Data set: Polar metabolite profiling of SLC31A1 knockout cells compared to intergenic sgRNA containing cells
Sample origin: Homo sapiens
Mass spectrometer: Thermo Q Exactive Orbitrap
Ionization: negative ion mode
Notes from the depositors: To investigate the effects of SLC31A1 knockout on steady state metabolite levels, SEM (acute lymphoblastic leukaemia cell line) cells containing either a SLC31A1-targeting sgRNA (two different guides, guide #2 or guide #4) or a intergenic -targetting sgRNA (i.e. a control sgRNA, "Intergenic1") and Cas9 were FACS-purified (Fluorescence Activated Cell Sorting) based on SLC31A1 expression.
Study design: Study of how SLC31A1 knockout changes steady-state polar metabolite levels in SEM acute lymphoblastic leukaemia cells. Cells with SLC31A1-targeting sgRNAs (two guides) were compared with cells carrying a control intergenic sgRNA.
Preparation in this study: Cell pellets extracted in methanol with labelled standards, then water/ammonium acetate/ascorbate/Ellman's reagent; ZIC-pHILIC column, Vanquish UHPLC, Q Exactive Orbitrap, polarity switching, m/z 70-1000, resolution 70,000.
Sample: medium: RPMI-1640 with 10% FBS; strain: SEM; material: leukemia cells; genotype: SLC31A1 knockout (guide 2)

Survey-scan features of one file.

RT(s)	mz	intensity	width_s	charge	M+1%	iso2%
612	458.040	9.7e4	18	-	-	-
612	297.912	9.4e4	14	-	-	-
612	201.004	9.0e4	19	-	-	-
613	117.019	1.3e6	5	-	-	-
613	346.008	2.5e5	12	-	-	-
613	329.052	1.8e5	42	-	-	-
613	319.040	1.6e5	9	-	-	-
613	215.978	1.3e5	16	-	-	-
613	194.906	1.0e5	13	-	-	-
614	87.009	1.3e6	7	-	-	-
614	133.014	8.6e5	10	-	-	-
614	197.977	8.4e5	56	-	-	-
614	108.003	4.5e5	8	-	-	-
614	256.046	4.2e5	13	-	-	-
614	268.030	2.0e5	10	-	-	-
614	423.078	1.2e5	31	-	-	-
614	219.969	1.2e5	31	-	-	-
614	351.103	8.6e4	9	-	-	-
615	197.979	8.0e5	37	-	-	-
615	151.994	6.6e5	132	-	-	-
615	189.040	4.0e5	12	-	-	-
615	323.029	2.2e5	10	-	-	-
615	328.981	1.8e5	8	-	-	-
615	755.081	1.6e5	14	-	-	-
615	197.959	1.2e5	40	-	-	-
615	166.051	8.4e4	59	-	-	-
617	458.902	1.1e6	161	-	-	-
617	148.033	1.0e6	5	-	-	-
617	127.999	4.2e5	34	-	-	-
617	302.534	2.8e5	12	-	-	-
617	628.060	2.6e5	9	-	-	-
617	193.035	2.6e5	13	-	-	-
617	303.036	1.8e5	25	-	-	-
617	442.962	1.7e5	14	-	-	-
617	227.020	1.7e5	10	-	-	-
617	231.015	1.4e5	27	-	-	-
617	406.009	1.0e5	24	-	-	-
617	145.051	8.9e4	30	-	-	-
618	155.035	2.7e5	16	-	-	-
618	251.004	2.2e5	10	-	-	-
618	186.038	1.5e5	14	-	-	-
618	280.943	1.5e5	19	-	-	-
618	320.080	1.1e5	7	-	-	-
618	357.047	9.9e4	57	-	-	-
618	109.029	9.4e4	16	-	-	-
618	168.030	9.1e4	19	-	-	-
619	89.024	1.3e6	14	-	-	-
619	228.051	2.4e5	14	-	-	-
619	613.143	2.0e5	12	-	-	-
619	258.921	1.7e5	31	-	-	-
619	321.064	1.7e5	8	-	-	-
619	153.946	1.6e5	39	-	-	-
619	277.956	1.0e5	13	-	-	-
619	319.048	1.0e5	14	-	-	-
619	127.040	9.5e4	25	-	-	-
620	219.051	1.1e6	13	1	10	-
620	73.029	4.3e5	9	-	-	-
620	310.057	2.3e5	14	-	-	-
620	303.053	2.0e5	7	-	-	-
620	185.046	2.0e5	12	-	-	-
620	269.030	1.1e5	62	-	-	-
621	365.054	7.6e5	12	1	12	-
621	460.900	5.7e5	101	-	-	-
621	347.043	5.5e5	8	1	15	-
621	173.046	2.3e5	17	-	-	-
621	459.905	2.1e5	93	-	-	-
621	382.080	1.8e5	13	-	-	-
621	200.998	1.1e5	64	-	-	-
621	225.040	9.3e4	34	-	-	-
621	381.013	8.9e4	7	-	-	-
622	279.036	2.5e5	15	-	-	-
622	202.072	2.0e5	12	-	-	-
622	364.057	1.9e5	14	-	-	-
622	166.015	1.5e5	74	-	-	-
622	361.018	1.4e5	8	-	-	-
622	346.047	1.3e5	8	-	-	-
624	108.004	4.0e5	10	-	-	-
624	153.991	2.9e5	15	-	-	-
624	189.004	1.3e5	13	-	-	-
624	258.039	1.0e5	7	-	-	-
624	103.040	9.9e4	9	-	-	-
625	372.971	3.9e5	23	-	-	-
625	390.982	3.7e5	20	-	-	-
625	88.988	3.2e5	184	-	-	-
625	152.981	2.4e5	23	-	-	-
625	195.030	1.5e5	12	-	-	-
625	154.006	1.2e5	25	-	-	-
625	86.001	8.7e4	13	-	-	-
625	422.003	8.7e4	8	-	-	-
625	244.046	8.6e4	16	-	-	-
625	371.047	8.4e4	27	-	-	-
626	101.024	1.5e6	14	-	-	-
626	231.051	8.4e5	12	1	11	-
626	130.023	7.3e5	24	-	-	-
626	218.031	7.0e5	35	-	-	-
626	586.993	2.9e5	16	1	33	-
626	258.062	2.7e5	14	-	-	-
626	383.064	2.6e5	13	-	-	-
626	468.959	2.0e5	14	-	-	-
626	389.985	1.3e5	21	-	-	-
626	346.024	1.1e5	28	-	-	-
626	219.015	1.1e5	22	-	-	-
626	371.975	9.4e4	38	-	-	-
626	546.936	9.2e4	14	-	-	-
626	362.042	9.1e4	21	-	-	-
627	157.014	7.4e5	12	-	-	-
627	121.029	5.5e5	66	-	-	-
627	149.024	3.1e5	13	-	-	-
627	441.050	2.2e5	13	-	-	-
627	487.020	1.9e5	13	-	-	-
627	191.011	1.4e5	12	-	-	-
627	361.039	1.3e5	16	-	-	-
627	293.997	1.0e5	17	-	-	-
627	182.046	9.6e4	14	-	-	-
627	213.003	9.3e4	24	-	-	-
628	390.036	9.3e5	12	-	-	-
628	423.039	4.3e5	9	-	-	-
628	71.014	4.3e5	23	-	-	-
628	294.993	3.8e5	15	-	-	-
628	207.051	3.4e5	12	-	-	-
628	425.003	2.6e5	14	-	-	-
628	112.012	1.6e5	20	-	-	-
628	397.043	1.4e5	23	-	-	-
628	476.085	1.1e5	6	-	-	-
628	96.004	8.9e4	52	-	-	-
628	124.994	8.8e4	26	-	-	-
629	426.057	8.9e5	10	-	-	-
629	83.014	6.7e5	20	-	-	-
629	173.009	5.5e5	19	-	-	-
629	286.919	4.3e5	105	-	-	-
629	341.073	3.5e5	23	-	-	-
629	311.062	2.8e5	12	-	-	-
629	130.999	2.4e5	22	-	-	-
629	343.029	2.3e5	14	-	-	-
629	443.014	2.2e5	10	-	-	-
629	217.016	2.1e5	12	-	-	-
629	251.017	1.3e5	14	-	-	-
629	147.036	1.3e5	19	-	-	-
629	502.980	1.2e5	15	-	-	-
629	520.991	1.2e5	13	-	-	-
630	85.029	1.3e6	22	1	5	-
630	245.030	1.1e6	12	1	11	-
630	148.033	1.0e6	9	-	-	-
630	293.051	8.6e5	17	1	14	-
630	175.025	2.8e5	24	-	-	-
630	505.031	1.5e5	12	-	-	-
630	435.059	1.4e5	12	-	-	-
630	313.004	1.3e5	27	-	-	-
630	131.024	1.3e5	26	-	-	-
630	450.948	1.2e5	20	-	-	-
630	110.025	1.2e5	67	-	-	-
630	188.986	9.4e4	23	-	-	-
632	99.009	1.4e6	24	-	-	-
632	127.004	8.1e5	10	1	8	-
632	235.046	4.0e5	26	-	-	-
632	265.056	3.1e5	16	-	-	-
632	405.029	2.5e5	13	-	-	-
632	281.051	2.0e5	14	-	-	-
632	116.983	1.8e5	22	-	-	-
632	191.011	1.3e5	17	-	-	-
632	179.020	9.4e4	17	-	-	-
633	381.048	4.2e5	22	-	-	-
633	400.045	1.1e5	12	-	-	-
633	169.014	1.0e5	24	-	-	-
633	439.034	9.8e4	12	-	-	-
634	76.970	1.1e6	21	-	-	-
634	440.998	5.2e5	10	1	18	-
634	189.021	2.3e5	13	-	-	-
634	518.975	1.9e5	12	-	-	-
634	422.988	1.3e5	10	-	-	-
635	417.052	4.1e5	15	-	-	-
635	149.028	2.2e5	10	-	-	-
635	233.011	2.0e5	12	-	-	-
635	172.025	1.4e5	28	-	-	-
635	383.064	1.2e5	6	-	-	-
635	249.025	1.0e5	40	-	-	-
635	503.015	1.0e5	10	-	-	-
636	228.997	7.9e5	14	-	-	-
636	437.019	6.8e5	9	1	17	-
636	421.024	3.3e5	12	-	-	-
636	381.005	1.4e5	10	-	-	-
636	75.007	1.0e5	8	-	-	-
636	96.009	9.7e4	31	-	-	-
636	204.999	9.1e4	22	-	-	-
637	399.042	7.9e5	12	-	-	-
637	379.033	4.1e5	17	1	20	-
637	108.004	4.0e5	14	-	-	-
637	459.001	2.8e5	9	-	-	-
637	113.024	2.5e5	17	-	-	-
637	456.993	2.5e5	7	-	-	-
637	118.998	2.4e5	12	-	-	-
637	480.982	1.8e5	12	-	-	-
637	118.051	1.5e5	13	-	-	-
637	247.031	1.5e5	12	-	-	-
637	297.025	1.4e5	21	-	-	-
637	140.012	1.3e5	12	-	-	-
637	443.006	1.0e5	6	-	-	-
639	602.987	4.8e5	12	1	29	-
639	310.988	2.9e5	13	-	-	-
639	266.998	2.0e5	14	-	-	-
639	438.982	1.8e5	9	-	-	-
639	458.987	1.2e5	8	-	-	-
639	380.052	1.2e5	27	-	-	-
639	437.006	1.1e5	10	-	-	-
640	171.030	2.6e5	10	-	-	-
640	388.966	2.3e5	15	-	-	-
640	419.047	1.6e5	15	-	-	-
640	359.011	1.1e5	13	-	-	-
640	283.264	1.0e5	72	-	-	-
640	244.940	9.9e4	10	-	-	-
640	244.970	9.2e4	14	-	-	-
641	263.041	3.5e5	53	-	-	-
641	197.914	3.0e5	13	-	-	-
641	154.014	1.8e5	28	-	-	-
641	378.037	1.0e5	21	-	-	-
642	242.031	9.5e5	10	1	10	-
642	453.993	6.8e5	10	1	13	-
642	223.046	1.8e5	9	-	-	-
642	333.019	8.5e4	42	-	-	-
642	466.943	8.4e4	14	-	-	-
643	154.003	2.3e5	43	-	-	-
643	288.917	2.1e5	75	-	-	-
643	428.029	1.6e5	9	-	-	-
643	641.946	1.4e5	13	-	-	-
643	233.155	9.6e4	103	-	-	-
643	143.035	8.5e4	45	-	-	-
644	247.046	1.1e6	10	1	11	-
644	221.030	5.4e5	23	1	10	-
644	205.035	5.0e5	20	-	-	-
644	80.965	3.6e5	200	-	-	-
644	154.981	2.9e5	15	-	-	-
644	219.969	1.1e5	14	-	-	-
644	227.020	1.1e5	9	-	-	-
646	369.031	5.1e5	8	-	-	-
646	259.022	1.5e5	12	-	-	-
646	294.179	1.0e5	39	-	-	-
646	174.947	8.9e4	27	-	-	-
646	319.067	8.6e4	14	-	-	-
647	376.021	6.7e5	13	-	-	-
647	572.977	4.0e5	22	1	29	-
647	423.983	3.9e5	7	-	-	-
647	365.017	2.8e5	7	-	-	-
647	105.015	2.7e5	5	-	-	-
647	407.083	2.3e5	26	-	-	-
647	385.026	1.8e5	12	-	-	-
647	407.008	1.8e5	10	-	-	-
647	387.042	1.7e5	8	-	-	-
647	126.020	1.3e5	24	-	-	-
647	182.046	1.1e5	13	-	-	-
647	170.997	1.0e5	8	-	-	-
647	226.036	9.6e4	6	-	-	-
648	251.041	4.1e5	28	-	-	-
648	108.003	3.8e5	6	-	-	-
648	358.955	3.8e5	22	-	-	-
648	187.025	3.6e5	14	-	-	-
648	153.990	2.9e5	29	-	-	-
648	403.033	1.7e5	13	-	-	-
648	418.043	1.2e5	8	-	-	-
648	361.020	9.9e4	15	-	-	-
648	359.062	9.6e4	20	-	-	-
648	298.927	9.5e4	17	-	-	-
649	115.004	1.4e6	5	-	-	-
649	280.978	6.2e5	21	-	-	-
649	175.025	4.0e5	10	-	-	-
649	333.059	3.4e5	12	-	-	-
649	203.000	3.0e5	14	-	-	-
649	316.937	2.4e5	14	-	-	-
649	398.967	1.6e5	9	-	-	-
649	436.933	1.4e5	19	-	-	-
649	409.099	1.2e5	10	-	-	-
650	198.986	8.4e5	202	-	-	-
650	394.031	8.1e5	16	-	-	-
650	410.987	2.0e5	16	-	-	-
650	376.985	1.5e5	10	-	-	-
651	76.970	1.0e6	55	-	-	-
651	376.998	8.1e5	9	1	13	-
651	108.004	3.5e5	7	-	-	-
651	564.964	2.0e5	10	-	-	-
651	131.035	1.5e5	16	-	-	-
651	150.980	1.4e5	12	-	-	-
651	248.041	1.3e5	13	-	-	-
651	224.978	1.1e5	22	-	-	-
651	253.002	8.9e4	7	-	-	-
651	136.040	8.5e4	54	-	-	-
653	347.002	1.4e6	10	1	11	-
653	78.959	3.5e5	12	-	-	-
653	133.009	3.2e5	5	-	-	-
653	370.948	1.8e5	8	-	-	-
653	133.055	1.7e5	10	-	-	-
653	276.929	1.6e5	22	-	-	-
653	324.987	1.5e5	10	-	-	-
653	146.975	1.2e5	12	-	-	-
653	90.752	1.2e5	12	-	-	-
653	392.028	1.0e5	14	-	-	-
653	286.970	9.5e4	22	-	-	-
653	421.042	9.3e4	29	-	-	-
654	96.969	1.0e6	31	-	-	-
654	474.948	9.3e5	9	1	19	-
654	352.982	7.2e5	10	-	-	-
654	246.030	4.9e5	10	-	-	-
654	218.035	3.7e5	12	-	-	-
654	208.993	2.0e5	22	-	-	-
654	350.026	1.6e5	13	-	-	-
654	305.032	1.5e5	15	-	-	-
654	140.983	1.5e5	14	-	-	-
654	308.992	1.4e5	9	-	-	-
654	352.041	1.2e5	14	-	-	-
654	357.959	1.1e5	22	-	-	-
654	439.053	8.7e4	9	-	-	-
655	161.046	1.2e6	13	1	8	-
655	275.021	1.0e6	8	-	-	-
655	430.959	3.4e5	10	-	-	-
655	350.042	2.8e5	16	-	-	-
655	125.024	2.7e5	16	-	-	-
655	274.025	2.7e5	8	-	-	-
655	131.015	2.1e5	15	-	-	-
655	333.027	1.9e5	17	-	-	-
655	552.925	1.5e5	12	-	-	-
655	236.988	1.4e5	13	-	-	-
655	153.001	1.3e5	9	-	-	-
655	559.025	1.3e5	9	-	-	-
655	101.005	1.2e5	8	-	-	-
655	221.012	1.1e5	7	-	-	-
655	378.961	1.0e5	8	-	-	-
655	214.960	8.8e4	12	-	-	-
656	364.057	5.3e5	8	-	-	-
656	71.014	4.6e5	8	-	-	-
656	290.020	4.0e5	16	1	25	49
656	104.991	2.4e5	26	-	-	-
656	141.019	2.1e5	22	-	-	-
656	105.049	1.7e5	21	-	-	-
656	293.068	1.5e5	8	-	-	-
656	236.105	1.1e5	21	-	-	-
656	583.967	1.0e5	14	-	-	-
656	443.030	8.7e4	5	-	-	-
657	349.022	1.4e6	21	-	-	-
657	705.972	4.6e5	15	1	36	25
657	87.009	4.5e5	43	-	-	-
657	348.026	4.3e5	19	-	-	-
657	360.944	2.3e5	14	-	-	-
657	708.025	2.1e5	7	-	-	-
657	270.025	2.0e5	15	-	-	-
657	241.035	1.9e5	17	-	-	-
657	445.054	1.8e5	8	-	-	-
657	248.030	1.6e5	9	-	-	-
657	159.030	1.1e5	28	-	-	-
657	351.056	9.7e4	15	-	-	-
657	168.030	9.3e4	34	-	-	-
657	728.956	8.8e4	10	-	-	-
657	467.048	8.5e4	13	-	-	-
658	105.023	3.0e5	23	-	-	-
658	545.967	2.2e5	13	-	-	-
658	625.937	1.7e5	7	-	-	-
658	105.024	1.2e5	17	-	-	-
658	393.068	1.2e5	19	-	-	-
658	158.924	1.1e5	6	-	-	-
658	389.073	8.9e4	8	-	-	-
660	259.046	1.2e6	12	1	12	-
660	108.003	3.9e5	6	-	-	-
660	264.474	2.6e5	13	-	-	-
660	346.056	1.1e5	16	-	-	-
660	479.048	1.0e5	10	-	-	-
660	279.072	9.7e4	15	-	-	-
661	516.972	3.1e5	10	2	36	-
661	392.903	2.2e5	12	-	-	-
661	279.981	1.5e5	20	-	-	-
661	329.052	1.0e5	14	-	-	-
662	426.022	9.0e5	14	1	14	-
662	549.939	1.2e5	10	-	-	-
662	139.040	1.1e5	13	-	-	-
663	229.035	1.5e6	9	1	12	-
663	305.051	9.9e5	12	-	-	-
663	263.976	3.4e5	13	-	-	-
663	289.033	3.0e5	10	-	-	-
663	281.051	2.4e5	10	-	-	-
663	727.956	1.7e5	14	-	-	-
663	167.035	1.6e5	23	-	-	-
663	123.045	1.3e5	13	-	-	-
663	150.020	1.0e5	8	-	-	-
664	185.009	5.0e5	12	-	-	-
664	211.025	2.4e5	13	-	-	-
664	199.978	9.6e4	8	-	-	-
664	146.010	9.4e4	8	-	-	-
664	461.903	9.1e4	14	-	-	-
664	410.960	8.8e4	12	-	-	-
665	119.035	9.2e5	10	-	-	-
665	335.007	2.4e5	7	-	-	-
665	433.043	2.2e5	12	-	-	-
665	201.004	1.9e5	12	-	-	-
665	201.040	1.8e5	10	-	-	-
665	197.972	1.5e5	10	-	-	-
665	219.015	1.2e5	36	-	-	-
665	315.036	1.2e5	23	-	-	-
665	377.073	1.1e5	8	-	-	-
665	431.028	9.9e4	7	-	-	-
665	353.053	8.6e4	12	-	-	-
665	171.066	8.6e4	10	-	-	-
666	149.009	6.3e5	12	-	-	-
666	198.004	5.0e5	14	-	-	-
666	311.062	4.3e5	13	1	12	-
